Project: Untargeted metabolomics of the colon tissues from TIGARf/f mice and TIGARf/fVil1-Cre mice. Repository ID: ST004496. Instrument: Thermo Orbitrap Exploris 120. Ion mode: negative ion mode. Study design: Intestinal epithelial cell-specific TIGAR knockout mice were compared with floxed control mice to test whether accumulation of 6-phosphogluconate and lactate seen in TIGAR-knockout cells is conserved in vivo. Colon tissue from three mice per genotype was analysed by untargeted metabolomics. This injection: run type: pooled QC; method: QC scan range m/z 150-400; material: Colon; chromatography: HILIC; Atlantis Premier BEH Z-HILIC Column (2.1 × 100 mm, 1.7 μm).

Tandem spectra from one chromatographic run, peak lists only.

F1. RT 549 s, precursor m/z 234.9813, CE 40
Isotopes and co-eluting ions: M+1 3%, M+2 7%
strong (>30%): 201.0710 202.0788 203.0871
medium (5-30%): 59.0139 168.9896 234.9814
weak (<5%): 122.9906 202.9751 203.0506

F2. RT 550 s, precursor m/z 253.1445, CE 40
strong (>30%): 201.0719 202.0788 203.0872
medium (5-30%): 61.9884
weak (<5%): 136.8989 209.1552

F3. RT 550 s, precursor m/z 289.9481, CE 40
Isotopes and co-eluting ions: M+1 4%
strong (>30%): 61.9885 202.0788 203.0873
medium (5-30%): 201.0711
weak (<5%): 53.0696 146.9658 225.8472 265.7989

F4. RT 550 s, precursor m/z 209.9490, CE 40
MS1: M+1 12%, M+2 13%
strong (>30%): 61.9884 202.0788 203.0868
medium (5-30%): 84.9910 201.0710 209.9491
weak (<5%): 85.0028 99.8892 160.1477

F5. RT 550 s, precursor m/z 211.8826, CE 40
strong (>30%): 201.0720 202.0788 203.0870
medium (5-30%): 61.9885 63.9626 64.9704 126.9053 141.0019
weak (<5%): 92.0508

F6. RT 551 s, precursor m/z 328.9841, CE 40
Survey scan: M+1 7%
strong (>30%): 202.0788 203.0871
medium (5-30%): 59.0139 141.0177 201.0712
weak (<5%): 111.0795 246.9828 257.2828

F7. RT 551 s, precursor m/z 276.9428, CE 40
strong (>30%): 202.0788 203.0871
medium (5-30%): 176.9294 201.0715

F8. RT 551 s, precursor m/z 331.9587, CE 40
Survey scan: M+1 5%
strong (>30%): 61.9884 201.0713 202.0788 203.0872
medium (5-30%): 143.9913
weak (<5%): 168.9550 217.1106 249.9555

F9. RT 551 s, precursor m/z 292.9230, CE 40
strong (>30%): 202.0788 203.0865
medium (5-30%): 61.9881 96.9604 201.0715 202.9765 221.1544 236.1058
weak (<5%): 76.9160 146.9654 220.1465

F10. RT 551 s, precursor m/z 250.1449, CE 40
strong (>30%): 202.0788 203.0873
medium (5-30%): 61.9884 201.0721 250.1457

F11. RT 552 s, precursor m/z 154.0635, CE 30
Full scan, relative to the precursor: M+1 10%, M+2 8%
strong (>30%): 72.7644 72.8233 93.4619 142.6280 154.0624

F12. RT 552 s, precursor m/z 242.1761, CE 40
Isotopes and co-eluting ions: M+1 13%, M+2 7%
strong (>30%): 201.0714 202.0788 203.0869
medium (5-30%): 225.1499 242.1771
weak (<5%): 50.0605 61.9884 174.0585 202.9747

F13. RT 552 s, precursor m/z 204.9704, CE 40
strong (>30%): 201.0717 202.0788 203.0873
medium (5-30%): 59.0140 61.9884
weak (<5%): 62.0255 91.0337 119.9464 200.9353 202.9773 203.0520

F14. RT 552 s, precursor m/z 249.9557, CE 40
strong (>30%): 201.0717 202.0788 203.0870
medium (5-30%): 61.9884
weak (<5%): 188.0055

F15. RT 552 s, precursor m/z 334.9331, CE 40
strong (>30%): 61.9884 201.0717 202.0788 203.0870
medium (5-30%): 146.9658
weak (<5%): 59.9008 74.9381

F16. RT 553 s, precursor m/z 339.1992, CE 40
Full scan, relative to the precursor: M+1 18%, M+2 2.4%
strong (>30%): 183.0121 201.0713 202.0788 203.0871 339.1994
medium (5-30%): 61.9884

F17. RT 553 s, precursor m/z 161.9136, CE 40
strong (>30%): 115.9209
medium (5-30%): 59.0790 161.9138

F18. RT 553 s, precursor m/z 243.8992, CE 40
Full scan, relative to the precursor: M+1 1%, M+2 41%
strong (>30%): 61.9884 202.0788 203.0868
medium (5-30%): 197.9067 201.0723 243.9002
weak (<5%): 82.9766 202.9787

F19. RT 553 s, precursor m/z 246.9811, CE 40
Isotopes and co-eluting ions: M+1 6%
strong (>30%): 59.0139 202.0788 203.0867
medium (5-30%): 141.0166 201.0712

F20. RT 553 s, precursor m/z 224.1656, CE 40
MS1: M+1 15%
strong (>30%): 201.0716 202.0788 203.0872
medium (5-30%): 61.9886 224.1663
weak (<5%): 102.9635 162.1178 174.8581 202.0578 202.9768

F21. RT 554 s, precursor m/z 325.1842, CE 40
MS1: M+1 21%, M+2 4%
strong (>30%): 183.0122 202.0788 203.0869 325.1848
medium (5-30%): 201.0718
weak (<5%): 99.0623 202.9770 220.1477

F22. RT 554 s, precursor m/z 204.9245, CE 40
strong (>30%): 201.0712 202.0788 203.0868
medium (5-30%): 59.0139 61.9884
weak (<5%): 58.0370 119.9472 146.9659 155.1795 201.0488

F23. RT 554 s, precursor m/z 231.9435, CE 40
strong (>30%): 61.9885 201.0718 202.0788 203.0872
medium (5-30%): 146.9660
weak (<5%): 79.9358

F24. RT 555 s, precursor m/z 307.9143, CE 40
strong (>30%): 201.0717 202.0788 203.0871
medium (5-30%): 61.9882 119.9470 202.0556
weak (<5%): 202.9773

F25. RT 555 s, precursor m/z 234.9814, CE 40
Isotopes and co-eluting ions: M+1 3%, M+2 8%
strong (>30%): 202.0788 203.0869
medium (5-30%): 59.0139 168.9898 201.0718 234.9815
weak (<5%): 177.0928

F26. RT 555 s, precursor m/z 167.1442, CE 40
strong (>30%): 56.4583 73.4797 81.2523 112.4238 134.4762

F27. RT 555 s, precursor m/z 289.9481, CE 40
strong (>30%): 61.9884 202.0788 203.0869
medium (5-30%): 201.0715
weak (<5%): 84.0075 146.9658 203.0516

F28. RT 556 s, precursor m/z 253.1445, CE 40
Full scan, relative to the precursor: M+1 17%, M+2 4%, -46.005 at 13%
strong (>30%): 202.0788 203.0870
medium (5-30%): 61.9884 201.0709 209.1547
weak (<5%): 143.8731 202.0567 203.0508

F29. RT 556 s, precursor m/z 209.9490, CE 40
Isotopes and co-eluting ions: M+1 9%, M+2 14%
strong (>30%): 61.9884 202.0788 203.0872
medium (5-30%): 84.9908 201.0714 209.9492
weak (<5%): 69.9608 190.9997 202.0571 203.0516

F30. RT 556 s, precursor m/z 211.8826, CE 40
strong (>30%): 201.0714 202.0788 203.0872
medium (5-30%): 61.9886 63.9626 64.9702 126.9050 141.0021
weak (<5%): 92.0508 120.0321 146.0977 148.1139 190.1825 203.0517

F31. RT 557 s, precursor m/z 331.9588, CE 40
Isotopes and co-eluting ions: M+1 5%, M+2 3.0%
strong (>30%): 61.9884 201.0719 202.0788 203.0873
medium (5-30%): 143.9921
weak (<5%): 95.0263 237.2312 249.9583

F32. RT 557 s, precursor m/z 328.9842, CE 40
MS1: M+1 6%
strong (>30%): 201.0718 202.0788 203.0873
medium (5-30%): 59.0141 141.0176 246.9821
weak (<5%): 53.9665 162.9821 176.1591 260.8141

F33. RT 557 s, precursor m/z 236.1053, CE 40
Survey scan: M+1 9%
strong (>30%): 202.0788 203.0874
medium (5-30%): 59.0140 201.0725 236.1051
weak (<5%): 85.8914 116.9286 150.1178 215.0107

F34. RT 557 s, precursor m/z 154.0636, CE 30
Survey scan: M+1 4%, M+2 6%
strong (>30%): 85.8574 136.7086 143.2679 154.0630

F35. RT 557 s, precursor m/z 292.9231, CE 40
strong (>30%): 202.0788 203.0870
medium (5-30%): 61.9884 96.9602 201.0722 221.1551 236.1063
weak (<5%): 174.0581 202.9775

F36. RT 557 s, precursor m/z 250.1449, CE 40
strong (>30%): 201.0720 202.0788 203.0871
medium (5-30%): 61.9886 250.1464
weak (<5%): 107.9624 119.0477

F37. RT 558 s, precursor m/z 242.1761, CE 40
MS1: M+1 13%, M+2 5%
strong (>30%): 201.0716 202.0788 203.0869
medium (5-30%): 242.1765
weak (<5%): 52.9599 103.8999 124.8810 181.1600

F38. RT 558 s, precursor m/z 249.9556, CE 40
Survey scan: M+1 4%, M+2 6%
strong (>30%): 201.0715 202.0788 203.0875
medium (5-30%): 61.9884

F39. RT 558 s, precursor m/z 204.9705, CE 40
strong (>30%): 202.0788 203.0871
medium (5-30%): 59.0139 61.9884 119.9471 201.0719
weak (<5%): 95.9646

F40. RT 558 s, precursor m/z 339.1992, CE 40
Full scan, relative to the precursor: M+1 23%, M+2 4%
strong (>30%): 183.0123 201.0720 202.0788 203.0871 339.2000
weak (<5%): 61.9884 98.9597

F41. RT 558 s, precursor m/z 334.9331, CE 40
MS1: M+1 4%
strong (>30%): 61.9884 201.0715 202.0788 203.0874
medium (5-30%): 146.9663
weak (<5%): 106.9123 202.9774

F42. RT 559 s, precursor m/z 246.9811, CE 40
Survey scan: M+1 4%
strong (>30%): 59.0138 202.0788 203.0873
medium (5-30%): 61.9884 141.0174 201.0720
weak (<5%): 64.8929 104.0312

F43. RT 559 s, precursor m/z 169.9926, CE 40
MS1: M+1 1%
strong (>30%): 77.8792 112.8460 134.8657 169.9941

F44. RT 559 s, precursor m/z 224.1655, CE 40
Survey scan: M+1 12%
strong (>30%): 201.0721 202.0788 203.0872
medium (5-30%): 224.1664
weak (<5%): 61.9887 137.9310 202.9762 203.0521

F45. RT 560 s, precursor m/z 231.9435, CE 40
strong (>30%): 61.9883 201.0715 202.0788 203.0870
medium (5-30%): 146.9657

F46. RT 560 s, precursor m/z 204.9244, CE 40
strong (>30%): 201.0713 202.0788 203.0870
medium (5-30%): 59.0138 61.9883
weak (<5%): 81.9266 119.9475

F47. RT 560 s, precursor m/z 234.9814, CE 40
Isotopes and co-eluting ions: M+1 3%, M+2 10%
strong (>30%): 201.0716 202.0788 203.0873
medium (5-30%): 59.0140 168.9900 234.9819

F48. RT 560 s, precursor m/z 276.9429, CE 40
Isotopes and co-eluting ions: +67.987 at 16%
strong (>30%): 201.0711 202.0788 203.0869
medium (5-30%): 176.9295
weak (<5%): 79.9445 194.9411 203.0511

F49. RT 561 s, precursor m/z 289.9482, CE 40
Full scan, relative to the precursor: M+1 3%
strong (>30%): 61.9885 201.0717 202.0788 203.0871
weak (<5%): 128.1625 270.3284

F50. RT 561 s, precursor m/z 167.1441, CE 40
strong (>30%): 120.9931 148.9737

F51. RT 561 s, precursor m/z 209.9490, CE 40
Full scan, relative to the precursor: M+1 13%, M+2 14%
strong (>30%): 61.9884 201.0714 202.0788 203.0871
medium (5-30%): 84.9908 209.9492
weak (<5%): 68.8960 119.9592 168.8949 202.9763

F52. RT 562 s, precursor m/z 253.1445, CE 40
strong (>30%): 201.0712 202.0788 203.0869
medium (5-30%): 61.9885 209.1546
weak (<5%): 55.9338 68.0410 110.0978

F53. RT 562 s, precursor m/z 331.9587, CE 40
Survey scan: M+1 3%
strong (>30%): 61.9884 201.0712 202.0788 203.0866
medium (5-30%): 143.9914
weak (<5%): 144.9282

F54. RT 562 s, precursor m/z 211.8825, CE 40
strong (>30%): 201.0719 202.0788 203.0870
medium (5-30%): 61.9884 63.9626 64.9705 126.9052 141.0019
weak (<5%): 139.8259 202.9770

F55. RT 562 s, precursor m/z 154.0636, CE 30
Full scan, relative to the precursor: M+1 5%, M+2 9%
strong (>30%): 59.4315 69.9157 102.1362 154.0635

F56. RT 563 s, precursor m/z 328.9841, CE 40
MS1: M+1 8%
strong (>30%): 201.0715 202.0788 203.0871
medium (5-30%): 59.0140 246.9806
weak (<5%): 141.0163 183.7838 202.9780

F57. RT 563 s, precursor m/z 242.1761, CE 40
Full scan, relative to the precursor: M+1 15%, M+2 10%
strong (>30%): 202.0788 203.0872
medium (5-30%): 201.0719 242.1762
weak (<5%): 52.0382 61.9885 88.8677 225.1499

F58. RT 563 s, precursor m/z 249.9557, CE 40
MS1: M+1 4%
strong (>30%): 201.0714 202.0788 203.0875
medium (5-30%): 61.9885
weak (<5%): 69.9690 127.8632 202.9790 203.0528 244.7604 247.7197

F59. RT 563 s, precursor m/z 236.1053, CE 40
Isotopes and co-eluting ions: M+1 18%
strong (>30%): 201.0715 202.0788 203.0871
medium (5-30%): 59.0140
weak (<5%): 148.8928 149.0131 202.9778 236.1043

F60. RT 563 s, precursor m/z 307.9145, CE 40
strong (>30%): 201.0721 202.0788 203.0871
medium (5-30%): 61.9886 119.9472
weak (<5%): 61.9851 130.1502 201.0335 210.8959

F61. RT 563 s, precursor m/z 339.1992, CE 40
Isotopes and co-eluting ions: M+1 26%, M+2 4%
strong (>30%): 183.0120 201.0717 202.0788 203.0869 339.1998
medium (5-30%): 61.9883
weak (<5%): 62.0784 83.0373 110.9394 165.7983 184.0206 219.0809 251.2604 256.9070

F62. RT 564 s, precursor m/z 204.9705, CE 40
strong (>30%): 201.0716 202.0788 203.0870
medium (5-30%): 59.0139 61.9884 119.9474
weak (<5%): 122.8613 146.9663 202.0576

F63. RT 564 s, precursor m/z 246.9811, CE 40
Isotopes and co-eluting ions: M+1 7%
strong (>30%): 202.0788 203.0872
medium (5-30%): 59.0139 141.0173 201.0711
weak (<5%): 163.1852 173.1614 219.0809

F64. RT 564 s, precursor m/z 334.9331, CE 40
strong (>30%): 61.9885 202.0788 203.0871
medium (5-30%): 146.9660 201.0724
weak (<5%): 63.0300 203.0510

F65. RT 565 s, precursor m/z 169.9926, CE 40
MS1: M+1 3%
strong (>30%): 118.4413 125.2814 134.8650

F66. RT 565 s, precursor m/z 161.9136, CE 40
strong (>30%): 115.9209
medium (5-30%): 61.9884 66.0098 125.9391 161.9140

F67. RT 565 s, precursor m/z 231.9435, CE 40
strong (>30%): 61.9884 146.9660 202.0788 203.0868
medium (5-30%): 201.0715
weak (<5%): 97.0997 177.9506

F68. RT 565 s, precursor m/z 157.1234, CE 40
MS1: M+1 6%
strong (>30%): 157.1233
medium (5-30%): 59.0140

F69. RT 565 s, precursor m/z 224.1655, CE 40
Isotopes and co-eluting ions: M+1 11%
strong (>30%): 201.0718 202.0788 203.0871
medium (5-30%): 61.9885 224.1665
weak (<5%): 202.9786

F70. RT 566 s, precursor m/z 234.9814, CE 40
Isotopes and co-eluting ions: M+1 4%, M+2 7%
strong (>30%): 202.0788 203.0869
medium (5-30%): 59.0139 168.9897 201.0723 234.9810
weak (<5%): 108.0883 150.0756

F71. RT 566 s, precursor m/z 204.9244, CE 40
strong (>30%): 202.0788 203.0870
medium (5-30%): 59.0140 61.9883 201.0713
weak (<5%): 99.0069 119.9471 202.9772

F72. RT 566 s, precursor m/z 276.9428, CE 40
strong (>30%): 201.0714 202.0788 203.0869
medium (5-30%): 176.9301
weak (<5%): 61.9472 194.9398 202.9767

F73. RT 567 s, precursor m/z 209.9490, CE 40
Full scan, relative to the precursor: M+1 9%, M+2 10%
strong (>30%): 61.9884 201.0718 202.0788 203.0871
medium (5-30%): 84.9909 209.9490
weak (<5%): 202.9779 204.8560

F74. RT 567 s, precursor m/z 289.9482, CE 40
strong (>30%): 61.9884 202.0788 203.0871
medium (5-30%): 201.0712
weak (<5%): 109.1446 202.9778

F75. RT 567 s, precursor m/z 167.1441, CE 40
strong (>30%): 83.6866 97.8332 103.3848 104.0729 148.9730

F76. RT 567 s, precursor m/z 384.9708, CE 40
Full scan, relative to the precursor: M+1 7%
strong (>30%): 202.0788 203.0867
medium (5-30%): 201.0720 202.0555
weak (<5%): 139.0732 199.8837 202.9765

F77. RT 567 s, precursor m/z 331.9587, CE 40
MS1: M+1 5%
strong (>30%): 61.9884 201.0712 202.0788 203.0871
medium (5-30%): 143.9915 249.9570
weak (<5%): 69.0984 101.1327 180.1347 210.2432 272.7085

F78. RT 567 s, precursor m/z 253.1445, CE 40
strong (>30%): 202.0788 203.0869
medium (5-30%): 61.9885 201.0720 209.1553
weak (<5%): 69.0936 202.9769

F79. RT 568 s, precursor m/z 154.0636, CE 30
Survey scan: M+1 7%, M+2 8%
strong (>30%): 62.8747 63.2047 71.2393 89.1691 112.0516 154.0629

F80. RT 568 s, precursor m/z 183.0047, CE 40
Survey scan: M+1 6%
strong (>30%): 123.0084 183.0045

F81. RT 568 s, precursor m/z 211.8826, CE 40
strong (>30%): 201.0709 202.0788 203.0871
medium (5-30%): 61.9886 63.9625 64.9703 92.0509 126.9051 141.0018
weak (<5%): 118.0058 146.0991 148.1134 202.9790

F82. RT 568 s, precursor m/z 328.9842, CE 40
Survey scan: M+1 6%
strong (>30%): 201.0717 202.0788 203.0872
medium (5-30%): 59.0140 141.0168 246.9816
weak (<5%): 61.9268 129.0620 202.0580 219.0823

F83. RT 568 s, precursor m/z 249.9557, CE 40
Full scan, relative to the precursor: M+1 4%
strong (>30%): 202.0788 203.0868
medium (5-30%): 61.9884 201.0720
weak (<5%): 58.9388 103.9076

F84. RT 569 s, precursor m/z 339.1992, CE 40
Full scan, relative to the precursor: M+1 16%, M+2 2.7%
strong (>30%): 183.0124 202.0788 203.0869 339.1997
medium (5-30%): 201.0718
weak (<5%): 54.8985 61.9884 170.8904 203.0514

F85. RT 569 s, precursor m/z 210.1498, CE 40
strong (>30%): 61.9884 201.0718 202.0788 203.0871
medium (5-30%): 84.9908 210.1514
weak (<5%): 58.9155 129.8672 192.8280 203.0509

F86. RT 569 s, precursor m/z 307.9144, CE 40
strong (>30%): 201.0717 202.0788 203.0870
medium (5-30%): 61.9884 119.9474
weak (<5%): 86.8620 203.0520 222.8741 242.0729 275.0454

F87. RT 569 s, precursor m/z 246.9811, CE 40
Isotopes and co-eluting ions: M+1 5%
strong (>30%): 202.0788 203.0870
medium (5-30%): 59.0138 141.0173 201.0714
weak (<5%): 202.0574 202.9770

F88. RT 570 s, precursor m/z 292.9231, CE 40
strong (>30%): 201.0715 202.0788 203.0871
medium (5-30%): 61.9884 220.1466 221.1550
weak (<5%): 94.0437 96.9604 112.0159 165.2165 236.1053

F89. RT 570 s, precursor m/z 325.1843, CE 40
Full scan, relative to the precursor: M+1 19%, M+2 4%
strong (>30%): 202.0788 203.0873 325.1847
medium (5-30%): 183.0122 201.0711
weak (<5%): 88.0509 184.0210 236.7868

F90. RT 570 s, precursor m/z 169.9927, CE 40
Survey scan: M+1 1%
strong (>30%): 73.6578 75.6933 80.3511 86.3873 109.5086 110.8647 134.8659 169.9911

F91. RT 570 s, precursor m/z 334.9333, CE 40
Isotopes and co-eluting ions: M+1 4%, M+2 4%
strong (>30%): 201.0715 202.0788 203.0874
medium (5-30%): 61.9885 146.9665
weak (<5%): 146.9792 202.9772 326.0343
